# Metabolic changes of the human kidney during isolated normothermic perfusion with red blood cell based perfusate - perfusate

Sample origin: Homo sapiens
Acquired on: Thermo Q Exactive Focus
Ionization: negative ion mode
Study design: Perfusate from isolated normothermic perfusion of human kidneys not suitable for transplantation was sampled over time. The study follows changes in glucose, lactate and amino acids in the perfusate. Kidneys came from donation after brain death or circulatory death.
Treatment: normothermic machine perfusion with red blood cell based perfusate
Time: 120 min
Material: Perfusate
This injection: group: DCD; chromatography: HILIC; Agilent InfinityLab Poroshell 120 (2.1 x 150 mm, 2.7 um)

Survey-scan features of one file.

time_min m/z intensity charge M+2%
1.65 103.004 3.1e4 - -
1.65 163.076 3.0e4 - -
1.66 181.009 7.1e4 - -
1.66 180.999 5.1e4 - -
1.66 88.040 3.3e4 - -
1.67 130.087 9.1e4 - -
1.67 101.981 4.3e4 - -
1.67 143.991 3.2e4 - -
1.68 168.999 5.9e4 - -
1.69 129.019 2.0e5 - -
1.69 135.047 6.2e4 - -
1.70 115.004 2.4e5 - -
1.70 142.917 8.0e4 - -
1.70 125.900 7.0e4 - -
1.70 105.019 6.2e4 - -
1.70 119.070 3.5e4 - -
1.71 243.899 2.3e5 - -
1.71 241.106 1.1e5 - -
1.71 245.895 9.3e4 - -
1.71 127.040 9.0e4 - -
1.71 190.859 5.6e4 - -
1.71 259.028 3.7e4 - -
1.71 254.015 3.1e4 - -
1.71 481.939 2.8e4 - -
1.71 192.856 4.1e4 - -
1.72 127.001 2.1e5 - -
1.72 232.868 5.1e4 - -
1.72 213.784 2.8e4 - -
1.73 230.870 2.1e5 - -
1.73 216.880 2.0e5 - -
1.73 218.876 1.1e5 - -
1.73 344.037 7.5e4 - -
1.73 125.900 7.0e4 - -
1.73 220.873 3.4e4 - -
1.73 203.129 3.0e4 - -
1.74 226.996 6.4e4 - -
1.74 444.964 3.9e4 - -
1.74 163.008 3.4e4 - -
1.74 404.058 3.2e4 - -
1.74 346.034 2.9e4 - -
1.74 167.837 1.8e5 - -
1.74 193.854 1.6e5 - -
1.74 480.940 4.8e4 - -
1.74 143.868 4.3e4 - -
1.74 127.897 3.3e4 - -
1.75 169.834 2.4e5 - -
1.75 243.135 5.9e4 - -
1.75 208.934 5.6e4 - -
1.75 482.937 5.3e4 - -
1.76 136.863 1.6e5 - -
1.76 165.837 1.1e5 - -
1.76 229.119 1.0e5 - -
1.76 173.829 3.7e4 - -
1.76 163.840 1.2e5 - -
1.76 171.831 1.1e5 - -
1.76 195.851 3.3e4 - -
1.81 178.844 6.2e4 - -
1.81 180.842 6.0e4 - -
1.81 407.033 5.6e4 - -
1.81 209.949 3.0e4 - -
1.84 333.131 3.6e4 - -
1.84 182.028 2.9e4 - -
1.84 125.900 4.3e4 - -
1.84 319.152 4.0e4 - -
1.86 345.054 3.2e4 - -
1.87 138.890 7.8e4 - -
1.87 134.080 3.4e4 - -
1.87 153.868 9.8e4 - -
1.87 194.093 5.2e4 - -
1.87 488.970 3.0e4 - -
1.88 151.043 1.2e5 - -
1.88 421.070 7.4e4 - -
1.88 155.866 5.9e4 - -
1.88 192.078 4.3e4 - -
1.88 161.072 3.5e4 - -
1.88 423.067 3.3e4 - -
1.88 208.790 3.3e4 - -
1.88 434.991 3.1e4 - -
1.89 180.078 4.7e4 - -
1.89 235.120 4.6e4 - -
1.89 150.075 3.5e4 - -
1.89 181.072 3.3e4 - -
1.89 208.921 6.4e4 - -
1.90 165.894 8.9e4 - -
1.90 175.124 6.8e4 - -
1.90 161.108 9.3e4 - -
1.90 196.903 4.5e4 - -
1.91 121.944 2.0e5 - -
1.91 163.896 1.0e5 - -
1.91 179.902 4.4e4 - -
1.92 256.994 8.3e4 - -
1.92 199.035 7.7e4 - -
1.92 177.905 5.8e4 - -
1.92 254.997 6.1e4 - -
1.92 117.983 5.2e4 - -
1.92 201.983 3.6e4 - -
1.92 99.973 3.4e4 - -
1.92 234.987 3.0e4 - -
1.92 74.962 2.9e4 - -
1.92 206.163 2.8e4 - -
1.93 100.933 1.5e5 - -
1.93 336.071 1.2e5 - -
1.93 176.984 9.7e4 - -
1.93 152.939 7.4e4 - -
1.93 404.014 7.3e4 - -
1.93 217.854 5.4e4 - -
1.93 338.067 4.8e4 - -
1.93 212.002 3.5e4 - -
1.93 144.973 3.3e4 - -
1.93 216.854 2.0e5 - -
1.93 131.944 1.6e5 - -
1.93 124.984 1.1e5 - -
1.93 128.950 8.9e4 - -
1.93 113.926 8.5e4 - -
1.93 186.973 3.6e4 - -
1.93 344.037 3.6e4 - -
1.93 173.957 3.5e4 - -
1.93 488.999 3.5e4 - -
1.93 156.012 3.5e4 - -
1.93 250.054 2.9e4 - -
1.94 232.979 4.7e4 - -
1.94 201.017 2.8e4 - -
1.95 174.887 1.2e5 - -
1.95 118.969 9.4e4 - -
1.95 133.923 3.9e4 - -
1.95 173.968 3.0e4 - -
1.95 186.044 3.0e4 - -
1.95 229.020 3.0e4 - -
1.95 160.046 6.7e4 - -
1.95 201.906 5.0e4 - -
1.95 105.019 4.6e4 - -
1.96 156.001 2.6e5 - -
1.96 140.986 5.3e4 - -
1.96 107.923 3.8e4 - -
1.96 116.894 3.0e4 - -
1.97 166.023 1.1e5 - -
1.97 260.023 9.0e4 - -
1.97 176.884 4.2e4 - -
1.98 156.998 1.7e5 - -
1.98 241.106 7.1e4 - -
1.98 199.064 7.0e4 - -
1.98 223.020 5.7e4 - -
1.98 266.151 3.9e4 - -
1.98 428.103 3.5e4 - -
1.98 144.968 3.1e4 - -
1.98 238.093 3.0e4 - -
1.98 150.056 1.5e5 - -
1.98 312.172 9.7e4 - -
1.98 197.038 6.3e4 - -
1.98 110.976 6.2e4 - -
1.98 185.049 5.8e4 - -
1.98 340.203 5.6e4 - -
1.98 249.099 4.5e4 - -
1.98 368.082 3.1e4 - -
1.99 222.080 2.0e5 - -
1.99 158.049 1.8e5 - -
1.99 124.991 1.8e5 - -
1.99 118.933 9.0e4 - -
1.99 255.091 6.8e4 - -
1.99 207.012 6.1e4 - -
1.99 280.070 4.6e4 - -
1.99 136.991 4.3e4 - -
1.99 173.990 3.7e4 - -
1.99 192.034 3.6e4 - -
2.00 99.926 5.2e4 - -
2.00 353.200 5.0e4 - -
2.00 278.073 3.4e4 - -
2.00 309.280 1.3e5 - -
2.00 171.012 1.2e5 - -
2.00 381.373 6.5e4 - -
2.00 131.957 6.0e4 - -
2.00 194.049 5.1e4 - -
2.00 133.992 4.8e4 - -
2.00 353.342 4.8e4 - -
2.00 202.997 3.6e4 - -
2.00 210.931 3.3e4 - -
2.00 162.019 3.3e4 - -
2.01 365.267 2.1e5 1 -
2.01 297.153 2.1e5 1 -
2.01 367.358 1.7e5 1 -
2.01 213.964 1.7e5 - -
2.01 236.096 1.3e5 - -
2.01 343.266 1.3e5 - -
2.01 339.208 1.2e5 - -
2.01 305.248 1.1e5 - -
2.01 309.174 9.8e4 - -
2.01 307.264 9.7e4 - -
2.01 339.326 9.4e4 - -
2.01 363.251 9.3e4 - -
2.01 570.350 9.1e4 - -
2.01 315.041 8.7e4 - -
2.01 341.269 8.3e4 - -
2.01 297.279 8.0e4 - -
2.01 395.389 7.9e4 - -
2.01 239.129 7.3e4 - -
2.01 295.264 7.0e4 - -
2.01 180.034 6.4e4 - -
2.01 331.264 5.3e4 - -
2.01 250.112 5.1e4 - -
2.01 329.248 4.4e4 - -
2.01 192.990 4.3e4 - -
2.01 342.270 4.2e4 - -
2.01 235.974 3.9e4 - -
2.01 295.108 3.8e4 - -
2.01 315.209 2.0e5 1 31
2.01 341.222 1.9e5 - -
2.01 375.220 1.8e5 - -
2.01 539.504 1.8e5 - -
2.01 301.217 1.2e5 - -
2.01 344.285 1.2e5 - -
2.01 120.035 1.1e5 - -
2.01 329.270 1.1e5 - -
2.01 567.535 8.8e4 - -
2.01 365.237 8.7e4 - -
2.01 225.069 8.1e4 - -
2.01 363.209 7.9e4 - -
2.01 343.219 7.1e4 - -
2.01 236.056 6.8e4 - -
2.01 266.804 5.2e4 - -
2.01 140.046 4.1e4 - -
2.01 434.893 3.9e4 - -
2.01 302.066 3.9e4 - -
2.01 99.962 3.7e4 - -
2.01 218.991 3.4e4 - -
2.02 337.236 2.4e5 - -
2.02 511.473 2.0e5 - -
2.02 277.217 1.9e5 - -
2.02 205.160 1.5e5 - -
2.02 301.238 1.5e5 - -
2.02 179.057 1.3e5 - -
2.02 349.205 9.3e4 - -
2.02 137.024 9.0e4 - -
2.02 537.489 8.5e4 - -
2.02 168.053 7.7e4 - -
2.02 197.060 7.5e4 - -
2.02 279.994 6.5e4 - -
2.02 378.312 5.9e4 - -
2.02 187.028 5.4e4 - -
2.02 332.174 5.1e4 - -
2.02 270.798 4.7e4 - -
2.02 285.134 4.6e4 - -
2.02 88.004 4.1e4 - -
2.02 119.980 3.8e4 - -
2.02 179.082 3.7e4 - -
2.02 168.857 3.1e4 - -
2.02 143.022 2.8e4 - -
2.02 166.860 2.8e4 - -
2.02 213.186 2.5e5 - -
2.02 349.352 2.2e5 - -
2.02 225.186 1.9e5 - -
2.02 313.386 1.9e5 - -
2.02 510.611 1.8e5 - -
2.02 239.202 1.8e5 - -
2.02 280.992 1.6e5 - -
2.02 327.253 1.5e5 - -
2.02 272.063 1.5e5 - -
2.02 336.374 1.4e5 - -
2.02 187.097 1.1e5 - -
2.02 338.961 1.1e5 - -
2.02 312.330 1.0e5 - -
2.02 315.188 9.9e4 - -
2.02 97.965 9.8e4 - -
2.02 152.002 9.4e4 - -
2.02 326.048 9.2e4 - -
2.02 323.189 9.0e4 - -
2.02 542.318 8.9e4 - -
2.02 251.352 8.0e4 - -
2.02 217.061 8.0e4 - -
2.02 337.205 7.7e4 - -
2.02 538.642 7.0e4 - -
2.02 268.801 6.8e4 - -
2.02 289.193 6.4e4 - -
2.02 178.959 5.8e4 - -
2.02 173.082 5.4e4 - -
2.02 302.984 4.9e4 - -
2.02 270.088 4.9e4 - -
2.02 204.029 4.9e4 - -
2.02 131.973 4.9e4 - -
2.02 425.363 4.9e4 - -
2.02 212.839 4.7e4 - -
2.02 76.970 4.3e4 - -
2.02 157.976 4.2e4 - -
2.02 95.980 4.0e4 - -
2.02 197.031 3.8e4 - -
2.02 258.991 3.8e4 - -
2.02 395.988 3.5e4 - -
2.03 297.243 2.1e5 1 -
2.03 215.033 1.1e5 - -
2.03 248.080 9.3e4 - -
2.03 439.969 7.5e4 - -
2.03 289.341 7.3e4 - -
2.03 300.376 7.1e4 - -
2.03 437.972 7.0e4 - -
2.03 214.047 6.7e4 - -
2.03 384.007 6.0e4 - -
2.03 313.238 5.4e4 - -
2.03 222.315 5.0e4 - -
2.03 397.332 3.8e4 - -
2.03 217.030 3.3e4 - -
2.03 152.884 2.4e5 - -
2.03 150.886 2.3e5 - -
2.03 108.902 1.2e5 - -
2.03 241.012 1.1e5 - -
2.03 210.842 8.2e4 - -
2.03 208.845 7.5e4 - -
2.03 238.343 5.9e4 - -
2.03 202.960 4.4e4 - -
2.03 231.921 3.9e4 - -
2.03 201.983 3.7e4 - -
2.04 116.004 2.4e5 - -
2.04 185.155 2.0e5 - -
2.04 96.922 1.7e5 - -
2.04 118.001 1.4e5 - -
2.04 145.050 1.0e5 - -
2.04 169.063 8.8e4 - -
2.04 154.881 8.1e4 - -
2.04 299.259 7.9e4 - -
2.04 110.899 7.5e4 - -
2.04 233.918 6.6e4 - -
2.04 228.963 5.7e4 - -
2.04 217.854 2.9e4 - -
2.05 169.123 1.2e5 - -
2.05 155.108 4.9e4 - -
2.05 226.966 3.8e4 - -
2.05 125.900 3.7e4 - -
2.05 178.844 3.3e4 - -
2.05 235.915 3.2e4 - -
2.05 183.139 8.1e4 - -
2.05 269.212 8.0e4 - -
2.05 205.123 4.3e4 - -
2.05 333.131 2.9e4 - -
2.06 248.973 2.5e5 - -
2.06 271.228 1.1e5 - -
2.06 217.144 1.0e5 - -
2.06 163.040 9.7e4 - -
2.06 356.171 6.7e4 - -
2.06 153.868 6.7e4 - -
2.06 236.105 6.6e4 - -
2.06 140.872 5.4e4 - -
2.06 178.815 3.7e4 - -
2.06 237.061 3.6e4 - -
2.06 227.129 3.6e4 - -
2.06 295.228 3.4e4 - -
2.06 180.842 3.4e4 - -
2.06 139.016 2.8e4 - -
2.06 201.149 2.8e4 - -
2.06 423.067 1.2e5 - -
2.06 448.089 4.9e4 - -
2.06 422.074 4.5e4 - -
2.06 221.155 4.2e4 - -
2.06 167.108 3.9e4 - -
2.06 449.364 3.8e4 - -
2.06 319.152 3.7e4 - -
2.06 185.045 3.6e4 - -
2.06 127.076 3.0e4 - -
2.08 171.831 3.8e4 - -
2.08 385.093 1.7e5 - -
2.08 138.875 1.2e5 - -
2.08 136.877 1.0e5 - -
2.08 203.129 5.3e4 - -
2.08 167.837 5.3e4 - -
2.08 434.992 4.9e4 - -
2.08 127.001 4.8e4 - -
2.08 432.993 4.4e4 - -
2.08 575.468 3.5e4 - -
2.08 577.483 3.0e4 - -
2.08 447.348 2.9e4 - -
2.09 595.494 1.2e5 - -
2.09 488.970 4.4e4 - -
2.09 213.149 4.1e4 - -
2.09 155.866 3.6e4 - -
2.09 183.102 3.5e4 - -
2.09 445.332 3.3e4 - -
2.09 135.093 6.4e4 - -
2.09 113.097 6.0e4 - -
2.09 209.130 3.1e4 - -
2.10 226.018 1.6e5 - -
2.10 241.106 2.9e4 - -
2.11 182.028 1.0e5 - -
2.11 125.900 3.6e4 - -
2.11 215.057 3.2e4 - -
2.11 187.051 3.1e4 - -
2.11 392.044 2.5e5 - -
2.11 355.062 8.6e4 - -
2.11 150.002 7.2e4 - -
2.11 417.067 6.0e4 - -
2.11 148.040 4.1e4 - -
2.12 596.497 5.2e4 - -
2.12 235.120 4.7e4 - -
2.13 137.072 3.8e4 - -
2.13 101.061 2.6e5 - -
2.13 393.035 7.2e4 - -
2.13 347.051 3.6e4 - -
2.14 345.054 1.1e5 - -
2.14 210.088 1.0e5 - -
2.14 593.478 7.4e4 1 -
2.14 275.090 4.7e4 - -
2.14 447.134 2.8e4 - -
2.14 74.033 3.2e4 - -
2.15 141.092 1.6e5 - -
